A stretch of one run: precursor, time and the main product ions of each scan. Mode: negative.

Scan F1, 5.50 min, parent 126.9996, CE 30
# Mass,Abundance
98.9224,100.0
88.6742,98.2

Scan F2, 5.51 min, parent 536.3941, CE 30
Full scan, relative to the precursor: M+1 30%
# Mass,Abundance
475.4927,52.5
390.9483,55.6
304.2314,100.0
304.1949,85.1
190.9048,49.6

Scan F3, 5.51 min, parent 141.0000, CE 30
# Mass,Abundance
95.4819,100.0

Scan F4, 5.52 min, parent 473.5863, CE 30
# Mass,Abundance
311.2934,42.3
269.2845,38.4
267.2691,100.0

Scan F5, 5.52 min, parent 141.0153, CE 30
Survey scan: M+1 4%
# Mass,Abundance
113.0624,90.0
70.3610,100.0

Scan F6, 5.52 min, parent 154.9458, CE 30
# Mass,Abundance
154.9458,100.0
72.9914,2.1

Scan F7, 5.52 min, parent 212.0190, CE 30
# Mass,Abundance
156.0110,23.5
148.1116,100.0
146.0959,45.4
140.9999,31.0
136.0421,23.5
92.0489,34.6

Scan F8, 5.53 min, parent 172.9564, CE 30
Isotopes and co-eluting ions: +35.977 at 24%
# Mass,Abundance
172.9564,19.5
154.9458,100.0
76.9684,2.0

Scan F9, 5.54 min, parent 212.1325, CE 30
# Mass,Abundance
197.0155,8.5
156.0110,23.1
148.1115,100.0
146.0959,44.0
141.0000,36.0
136.0421,24.5
134.0266,5.0
92.0490,32.4

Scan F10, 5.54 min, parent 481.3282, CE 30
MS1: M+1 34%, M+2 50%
# Mass,Abundance
423.3037,57.2
391.2309,100.0
386.3259,60.2
230.4937,66.3
123.6865,66.5
116.4135,59.2
70.7738,71.5

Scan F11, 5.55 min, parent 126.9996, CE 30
# Mass,Abundance
85.7340,100.0

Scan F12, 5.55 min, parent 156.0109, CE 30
# Mass,Abundance
156.0109,100.0
92.0489,44.5
79.9796,1.7
78.9717,3.7

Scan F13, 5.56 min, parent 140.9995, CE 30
# Mass,Abundance
138.0089,77.4
123.8473,89.3
120.8599,74.1
103.8624,100.0
100.1333,65.2
95.0268,65.2
93.1195,70.8
81.9417,80.8
76.9144,73.6
75.9176,71.9
71.9973,70.4
71.0499,84.1

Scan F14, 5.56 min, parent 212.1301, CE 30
# Mass,Abundance
156.0107,21.1
148.1116,100.0
146.0960,51.5
141.0000,34.8
136.0420,25.9
134.0266,5.9
92.0489,34.7

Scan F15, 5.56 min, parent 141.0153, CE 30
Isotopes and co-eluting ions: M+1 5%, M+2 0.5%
# Mass,Abundance
141.0175,100.0
127.7319,89.2
110.3345,81.7
108.0239,78.6
102.5485,73.3

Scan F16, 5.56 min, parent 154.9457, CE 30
# Mass,Abundance
154.9457,100.0
72.9913,0.8

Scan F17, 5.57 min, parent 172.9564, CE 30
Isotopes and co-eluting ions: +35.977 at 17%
# Mass,Abundance
172.9564,20.4
154.9458,100.0
76.9684,2.4

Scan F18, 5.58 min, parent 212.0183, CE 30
# Mass,Abundance
156.0109,18.0
148.1116,100.0
146.0958,52.7
140.9999,34.4
136.0421,23.2
134.0267,6.1
92.0490,32.1

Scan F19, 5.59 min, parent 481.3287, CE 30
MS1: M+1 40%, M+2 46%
# Mass,Abundance
391.2332,100.0
266.1078,59.1
201.1498,69.2
99.9141,51.6

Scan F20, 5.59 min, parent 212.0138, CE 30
# Mass,Abundance
156.0108,19.6
148.1115,100.0
146.0958,47.3
140.9999,31.8
136.0421,21.5
134.0266,5.7
92.0489,29.2

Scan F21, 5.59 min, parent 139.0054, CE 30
# Mass,Abundance
139.0054,29.3
96.9585,100.0

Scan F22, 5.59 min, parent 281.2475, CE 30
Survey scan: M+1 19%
# Mass,Abundance
281.2474,100.0
105.0991,0.7

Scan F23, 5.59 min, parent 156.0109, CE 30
# Mass,Abundance
156.0109,100.0
92.0490,43.9
79.9796,1.3
78.9714,1.3

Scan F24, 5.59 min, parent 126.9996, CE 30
# Mass,Abundance
77.0815,100.0

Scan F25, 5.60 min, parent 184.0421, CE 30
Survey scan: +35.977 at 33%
# Mass,Abundance
184.0421,100.0
182.0267,2.0
166.0317,11.1
94.9786,2.5
76.9685,6.2

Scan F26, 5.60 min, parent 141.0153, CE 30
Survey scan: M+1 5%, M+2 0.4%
# Mass,Abundance
121.7981,99.6
102.9106,94.7
96.7922,99.5
70.8391,100.0

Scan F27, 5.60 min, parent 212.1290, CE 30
# Mass,Abundance
156.0110,21.4
148.1115,100.0
146.0959,46.4
140.9998,36.4
136.0420,24.3
134.0264,4.9
92.0490,33.8

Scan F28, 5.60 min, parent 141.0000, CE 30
# Mass,Abundance
98.9544,100.0

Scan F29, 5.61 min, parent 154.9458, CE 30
# Mass,Abundance
154.9458,100.0
72.9915,3.0

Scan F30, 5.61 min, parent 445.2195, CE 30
# Mass,Abundance
331.2667,100.0
313.2553,65.7
290.3641,16.9
79.9185,14.1

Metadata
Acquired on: Thermo Q Exactive Plus Orbitrap
Preparation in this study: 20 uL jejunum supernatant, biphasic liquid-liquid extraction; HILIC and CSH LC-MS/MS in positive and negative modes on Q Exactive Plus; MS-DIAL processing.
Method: CSH, negative mode
Run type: pooled QC
This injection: material: Jejunum
Dataset: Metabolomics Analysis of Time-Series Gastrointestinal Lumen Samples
